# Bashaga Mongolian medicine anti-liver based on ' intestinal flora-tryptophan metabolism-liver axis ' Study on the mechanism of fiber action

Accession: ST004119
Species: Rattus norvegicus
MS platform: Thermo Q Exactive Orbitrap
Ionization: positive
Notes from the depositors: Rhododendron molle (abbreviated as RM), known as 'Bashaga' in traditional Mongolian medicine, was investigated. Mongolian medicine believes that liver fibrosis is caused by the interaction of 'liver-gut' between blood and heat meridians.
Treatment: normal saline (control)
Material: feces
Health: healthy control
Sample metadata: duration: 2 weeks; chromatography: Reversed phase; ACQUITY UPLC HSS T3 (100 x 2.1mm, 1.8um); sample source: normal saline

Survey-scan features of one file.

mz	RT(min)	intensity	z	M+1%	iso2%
119.0195	1.08	4.8e5	-	-	-
245.2341	1.08	4.4e5	-	-	-
324.2134	1.08	4.4e5	-	-	-
228.6141	1.08	4.3e5	-	-	-
109.0766	1.08	4.2e5	-	-	-
227.9446	1.08	4.1e5	-	-	-
114.0405	1.08	4.0e5	-	-	-
128.0099	1.08	3.2e5	-	-	-
334.9616	1.08	2.5e5	-	-	-
290.9137	1.08	2.4e5	-	-	-
224.1762	1.08	1.2e5	-	-	-
215.0881	1.11	1.1e6	-	-	-
158.1655	1.11	9.4e5	-	-	-
335.9121	1.11	1.7e5	-	-	-
237.9063	1.15	5.0e5	-	-	-
168.0771	1.18	1.4e6	-	-	-
182.0929	1.18	1.4e6	-	-	-
139.9150	1.18	1.2e6	-	-	-
239.1506	1.18	8.1e5	-	-	-
110.0718	1.18	7.5e5	-	-	-
156.1499	1.18	6.2e5	-	-	-
290.2078	1.18	4.9e5	-	-	-
218.1502	1.18	3.7e5	-	-	-
277.1058	1.18	2.6e5	-	-	-
170.0927	1.18	2.6e5	-	-	-
167.1183	1.18	2.3e5	-	-	-
175.1445	1.18	2.2e5	-	-	-
176.1165	1.18	2.1e5	-	-	-
213.0987	1.18	1.7e5	-	-	-
301.1413	1.18	1.5e5	-	-	-
392.1669	1.22	1.5e6	1	16	-
266.1602	1.22	1.1e6	-	-	-
259.0695	1.22	6.1e5	-	-	-
203.1395	1.22	4.5e5	-	-	-
272.1974	1.22	4.4e5	-	-	-
288.1193	1.22	3.6e5	-	-	-
318.1300	1.22	3.3e5	-	-	-
146.9616	1.22	2.5e5	-	-	-
198.1241	1.22	2.3e5	-	-	-
160.9730	1.22	2.2e5	-	-	-
125.9646	1.22	2.1e5	-	-	-
275.1715	1.22	2.0e5	-	-	-
261.1561	1.22	2.0e5	-	-	-
116.9724	1.22	1.7e5	-	-	-
114.9646	1.22	1.5e5	-	-	-
125.9616	1.22	1.2e5	-	-	-
187.1445	1.25	1.6e6	-	-	-
273.1449	1.25	1.5e6	-	-	-
262.0496	1.25	1.5e6	-	-	-
149.9407	1.25	1.2e6	-	-	-
291.1555	1.25	1.2e6	-	-	-
216.0636	1.25	6.6e5	-	-	-
158.0928	1.25	4.5e5	-	-	-
319.1507	1.25	4.3e5	-	-	-
286.1764	1.25	4.3e5	-	-	-
244.1296	1.25	4.2e5	-	-	-
280.1298	1.25	4.0e5	-	-	-
232.1408	1.25	3.4e5	-	-	-
240.0982	1.25	3.3e5	-	-	-
337.1721	1.25	3.3e5	-	-	-
293.1710	1.25	2.4e5	-	-	-
471.2192	1.25	2.0e5	-	-	-
205.0865	1.25	2.0e5	-	-	-
212.1033	1.25	1.8e5	-	-	-
350.2289	1.25	1.5e5	-	-	-
131.9301	1.29	1.4e6	-	-	-
134.0603	1.29	1.3e6	-	-	-
205.1550	1.29	1.0e6	-	-	-
304.1507	1.29	8.1e5	-	-	-
214.1189	1.29	7.5e5	-	-	-
272.1244	1.29	5.6e5	-	-	-
247.1656	1.29	5.3e5	-	-	-
230.1867	1.29	5.0e5	-	-	-
276.1671	1.29	4.4e5	-	-	-
133.9271	1.29	4.2e5	-	-	-
304.1615	1.29	4.2e5	-	-	-
246.1565	1.29	4.1e5	-	-	-
349.1611	1.29	3.8e5	-	-	-
130.0978	1.29	3.7e5	-	-	-
285.1561	1.29	3.2e5	-	-	-
227.1147	1.29	3.1e5	-	-	-
274.1401	1.29	2.7e5	-	-	-
210.0435	1.29	2.7e5	-	-	-
336.1404	1.29	2.1e5	-	-	-
262.1401	1.32	1.6e6	-	-	-
231.1455	1.32	1.4e6	-	-	-
132.0659	1.32	1.3e6	-	-	-
272.9637	1.32	1.2e6	-	-	-
200.1761	1.32	1.2e6	-	-	-
200.0445	1.32	1.1e6	-	-	-
192.0557	1.32	1.0e6	-	-	-
305.1248	1.32	9.9e5	-	-	-
382.0435	1.32	9.1e5	-	-	-
260.1972	1.32	8.8e5	-	-	-
224.1132	1.32	8.7e5	-	-	-
237.9566	1.32	8.4e5	-	-	-
194.1027	1.32	8.1e5	-	-	-
333.1659	1.32	7.3e5	-	-	-
196.1084	1.32	6.9e5	-	-	-
303.1555	1.32	6.4e5	-	-	-
